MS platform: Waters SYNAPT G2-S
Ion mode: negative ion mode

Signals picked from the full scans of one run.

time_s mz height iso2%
137 250.072 4.7e3 -
138 429.083 2.2e5 -
138 261.007 7.7e4 1
138 642.093 5.7e4 9
138 319.140 1.8e4 -
138 175.024 1.6e4 -
138 405.197 1.5e4 -
138 617.203 1.1e4 -
138 415.162 1.0e4 -
138 222.080 9.9e3 -
138 231.992 4.7e3 -
139 295.130 2.5e5 -
139 287.023 2.6e4 -
139 508.140 1.2e4 -
139 242.013 6.7e3 -
139 253.119 5.7e3 -
139 181.050 5.1e3 -
140 401.182 4.2e4 -
140 459.094 2.7e4 -
140 332.081 2.0e4 -
140 672.104 9.7e3 -
140 283.061 6.2e3 -
140 446.994 5.4e3 -
141 387.166 2.8e4 -
142 348.087 7.6e4 -
142 708.130 4.3e4 -
142 495.119 9.1e3 -
142 129.055 7.3e3 -
143 371.135 5.1e4 -
143 222.026 2.6e4 -
143 584.146 7.1e3 -
145 404.193 2.0e5 2
145 617.203 2.5e4 -
145 403.197 1.1e4 -
145 256.065 8.2e3 -
145 213.077 5.3e3 -
146 180.066 5.4e3 -
146 415.161 5.1e3 -
146 236.060 4.5e3 -
147 250.072 3.6e4 -
147 132.030 8.2e3 -
147 275.023 7.6e3 -
147 212.093 5.9e3 -
148 295.130 8.5e3 -
149 299.077 1.5e4 4
149 243.124 4.5e3 -
150 293.016 1.0e4 -
150 644.109 9.5e3 12
150 193.035 5.6e3 -
151 431.099 2.7e5 3
151 863.205 7.3e4 10
151 172.098 2.4e4 -
151 255.066 2.1e4 -
151 435.141 1.8e4 -
151 190.051 1.8e4 -
151 146.061 1.7e4 -
151 175.024 1.3e4 -
151 130.087 1.2e4 -
151 239.092 7.1e3 -
151 113.024 5.8e3 -
151 885.186 5.6e3 -
152 192.066 7.7e4 -
152 172.991 7.5e4 3
152 273.007 2.7e4 4
152 225.113 1.2e4 -
152 201.113 5.0e3 -
153 307.140 7.2e4 3
153 224.092 3.2e4 -
153 293.063 3.1e4 -
153 403.197 8.3e3 -
153 319.140 7.6e3 -
153 193.050 6.8e3 -
153 124.040 5.6e3 -
153 535.183 5.1e3 -
153 404.194 5.0e3 -
154 253.035 2.1e4 -
154 401.182 1.1e4 -
154 130.998 7.7e3 -
154 380.062 6.5e3 -
154 103.003 5.3e3 -
157 418.209 4.4e4 -
157 335.125 4.6e3 -
158 429.083 2.7e4 -
158 275.104 5.1e3 -
159 163.040 1.9e4 -
159 119.050 1.2e4 -
159 399.167 8.9e3 -
159 252.051 7.2e3 -
159 218.997 7.1e3 6
160 172.098 8.0e4 -
160 130.087 4.5e4 -
160 295.130 2.9e4 2
160 159.066 2.9e4 -
160 363.130 8.3e3 -
160 397.151 6.0e3 -
161 214.108 1.7e4 -
161 241.108 7.7e3 -
161 416.193 4.6e3 -
162 189.077 3.3e4 -
162 347.135 7.8e3 -
